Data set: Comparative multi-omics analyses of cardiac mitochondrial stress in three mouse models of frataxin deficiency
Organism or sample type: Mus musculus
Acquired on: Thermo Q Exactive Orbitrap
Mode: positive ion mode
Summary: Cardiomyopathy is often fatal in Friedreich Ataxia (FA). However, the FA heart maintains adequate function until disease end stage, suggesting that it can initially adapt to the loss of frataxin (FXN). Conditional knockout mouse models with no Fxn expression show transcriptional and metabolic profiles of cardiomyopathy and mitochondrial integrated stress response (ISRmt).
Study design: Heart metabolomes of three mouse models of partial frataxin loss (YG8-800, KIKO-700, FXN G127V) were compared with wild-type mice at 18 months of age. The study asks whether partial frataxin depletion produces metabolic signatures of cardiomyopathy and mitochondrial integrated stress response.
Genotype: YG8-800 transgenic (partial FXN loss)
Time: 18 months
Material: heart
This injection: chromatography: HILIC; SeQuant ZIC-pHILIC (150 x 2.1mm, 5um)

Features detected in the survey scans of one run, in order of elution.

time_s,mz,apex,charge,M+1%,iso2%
761,346.040,8.0e4,-,-,-
761,526.013,5.7e4,-,-,-
761,221.077,5.2e4,-,-,-
761,425.035,4.6e4,-,-,-
761,134.045,4.6e4,-,-,-
761,342.139,4.4e4,-,-,-
761,567.969,4.0e4,-,-,-
761,767.894,3.6e4,-,-,-
761,228.123,3.3e4,-,-,-
761,97.028,3.0e4,-,-,-
762,300.084,1.8e5,-,-,-
762,112.050,1.5e5,-,-,-
762,166.050,6.7e4,-,-,-
762,229.083,6.6e4,-,-,-
762,488.003,5.3e4,-,-,-
762,745.912,5.0e4,-,-,-
762,221.149,4.4e4,-,-,-
762,444.031,3.4e4,-,-,-
762,256.165,3.2e4,-,-,-
762,665.945,3.1e4,-,-,-
762,371.056,2.9e4,-,-,-
762,266.159,2.8e4,-,-,-
762,401.060,2.7e4,-,-,-
762,146.027,2.6e4,-,-,-
763,140.011,1.8e5,-,-,-
763,116.011,1.5e5,-,-,-
763,192.032,1.3e5,-,-,-
763,196.961,9.0e4,-,-,-
763,123.044,4.1e4,-,-,-
763,531.863,3.1e4,-,-,-
763,270.064,2.7e4,-,-,-
763,311.964,2.5e4,-,-,-
763,409.940,2.5e4,-,-,-
765,98.984,1.4e5,-,-,-
765,180.086,9.8e4,-,-,-
765,400.900,6.1e4,-,-,-
765,514.836,2.6e4,-,-,-
765,600.894,2.6e4,-,-,-
765,584.088,2.4e4,-,-,-
766,438.842,3.6e5,1,6,-
766,433.886,2.6e5,-,-,-
766,336.894,2.5e5,-,-,-
766,132.070,1.5e5,-,-,-
766,353.920,9.7e4,-,-,-
766,480.936,6.1e4,-,-,-
766,414.896,4.4e4,-,-,-
766,573.819,3.6e4,-,-,-
766,540.833,3.6e4,-,-,-
766,240.142,3.3e4,-,-,-
766,399.903,2.9e4,-,-,-
766,118.065,2.8e4,-,-,-
766,454.815,2.5e4,-,-,-
767,104.107,2.5e5,-,-,-
767,171.076,1.8e5,-,-,-
767,268.103,1.5e5,-,-,-
767,241.154,6.9e4,-,-,-
767,146.117,6.5e4,-,-,-
767,144.102,5.4e4,-,-,-
767,357.933,5.2e4,-,-,-
767,178.122,3.3e4,-,-,-
767,279.093,3.3e4,-,-,-
767,220.118,3.1e4,-,-,-
768,167.048,2.3e5,-,-,-
768,262.139,1.4e5,-,-,-
768,258.110,1.4e5,-,-,-
768,143.048,1.2e5,-,-,-
768,263.052,1.0e5,-,-,-
768,262.128,7.9e4,-,-,-
768,382.959,5.9e4,-,-,-
768,248.112,5.7e4,-,-,-
768,169.986,4.7e4,-,-,-
768,343.164,4.4e4,-,-,-
768,553.050,4.0e4,-,-,-
768,224.031,3.8e4,-,-,-
768,230.095,3.7e4,-,-,-
768,120.966,3.3e4,-,-,-
768,143.118,3.2e4,-,-,-
768,87.079,3.0e4,-,-,-
768,195.003,3.0e4,-,-,-
768,285.034,2.9e4,-,-,-
768,386.051,2.6e4,-,-,-
768,203.006,2.6e4,-,-,-
768,72.055,2.4e4,-,-,-
770,207.005,1.6e5,-,-,-
770,298.992,6.3e4,-,-,-
770,290.145,4.5e4,-,-,-
770,242.042,4.3e4,-,-,-
770,710.048,3.3e4,-,-,-
770,654.769,3.0e4,-,-,-
771,109.028,3.8e5,-,-,-
771,291.129,1.9e5,1,14,-
771,225.016,1.2e5,-,-,-
771,260.053,1.1e5,-,-,-
771,460.823,9.2e4,-,-,-
771,206.066,4.0e4,-,-,-
771,320.019,3.5e4,-,-,-
771,404.941,3.5e4,-,-,-
771,366.080,2.8e4,-,-,-
772,416.872,1.4e5,-,-,-
772,305.000,6.9e4,-,-,-
772,218.943,3.5e4,-,-,-
772,387.127,2.8e4,-,-,-
773,578.774,2.9e4,-,-,-
775,521.066,5.4e4,-,-,-
775,212.087,5.0e4,-,-,-
775,502.917,4.6e4,-,-,-
775,399.985,3.6e4,-,-,-
775,266.042,2.9e4,-,-,-
776,276.107,1.9e5,1,12,-
776,301.152,1.9e5,1,11,-
776,402.977,7.7e4,-,-,-
776,497.962,3.8e4,-,-,-
776,127.039,3.7e4,-,-,-
776,543.048,3.6e4,-,-,-
777,631.149,8.1e4,-,-,-
777,151.625,6.7e4,-,-,-
777,358.593,2.9e4,-,-,-
779,716.179,8.3e4,1,32,-
780,273.036,4.0e4,-,-,-
780,313.029,3.2e4,-,-,-
780,289.114,2.4e4,-,-,-
781,219.005,3.0e4,-,-,-
782,370.052,2.6e4,-,-,-
782,193.002,2.5e4,-,-,-
782,436.865,2.5e4,-,-,-
784,358.875,1.4e5,-,-,-
784,330.072,6.1e4,-,-,-
784,305.080,2.8e4,-,-,-
785,414.883,7.8e4,-,-,-
785,427.095,6.7e4,-,-,-
785,438.855,4.8e4,-,-,-
785,380.112,4.0e4,-,-,-
785,436.878,2.6e4,-,-,-
785,124.052,2.4e4,-,-,-
786,123.050,2.8e4,-,-,-
788,360.883,4.1e4,-,-,-
788,76.076,3.0e4,-,-,-
789,478.835,4.5e4,-,-,-
789,338.901,4.4e4,-,-,-
789,278.909,3.3e4,-,-,-
790,142.948,3.0e5,-,-,-
790,240.925,1.3e5,-,-,-
790,380.857,9.6e4,-,-,-
790,158.922,4.0e4,-,-,-
792,262.906,1.4e5,-,-,-
792,183.974,8.9e4,-,-,-
792,460.837,5.4e4,-,-,-
792,164.930,4.8e4,-,-,-
792,688.137,4.2e4,-,-,-
792,382.865,3.4e4,-,-,-
792,360.140,2.7e4,-,-,-
792,500.817,2.7e4,-,-,-
793,198.027,3.3e4,-,-,-
793,300.891,3.1e4,-,-,-
794,257.102,4.6e4,-,-,-
795,255.111,3.0e4,-,-,-
797,137.071,7.2e4,-,-,-
797,119.060,5.1e4,-,-,-
798,178.992,3.4e4,-,-,-
799,386.046,2.6e5,1,10,-
799,506.005,3.1e4,-,-,-
800,402.977,7.9e4,-,-,-
800,305.000,6.5e4,-,-,-
800,185.128,4.9e4,-,-,-
800,646.076,4.2e4,-,-,-
802,152.056,2.2e5,-,-,-
802,209.128,3.5e4,-,-,-
802,256.094,3.4e4,-,-,-
802,255.083,3.1e4,-,-,-
802,124.052,3.0e4,-,-,-
803,369.249,1.7e5,1,19,-
803,366.096,1.5e5,1,12,-
803,589.043,8.8e4,1,15,-
803,624.094,8.0e4,-,-,-
803,871.060,5.8e4,-,-,-
803,298.992,3.5e4,-,-,-
804,521.066,2.5e5,1,15,-
804,543.048,1.0e5,-,-,-
804,260.053,8.5e4,-,-,-
804,164.082,7.4e4,-,-,-
804,567.061,3.7e4,-,-,-
804,298.187,3.5e4,-,-,-
804,109.028,3.4e4,-,-,-
804,364.099,2.6e4,-,-,-
805,207.005,2.2e5,1,7,-
805,140.011,1.6e5,-,-,-
805,284.052,1.2e5,-,-,-
805,790.013,1.1e5,1,24,-
805,98.984,1.1e5,-,-,-
805,665.038,5.3e4,-,-,-
805,212.105,4.8e4,-,-,-
805,242.042,3.3e4,-,-,-
805,212.081,3.2e4,-,-,-
805,302.063,3.2e4,-,-,-
805,198.168,2.5e4,-,-,-
807,768.032,3.2e5,1,20,-
807,266.042,7.3e4,-,-,-
807,538.082,4.6e4,-,-,-
807,508.034,4.5e4,-,-,-
807,239.128,3.2e4,-,-,-
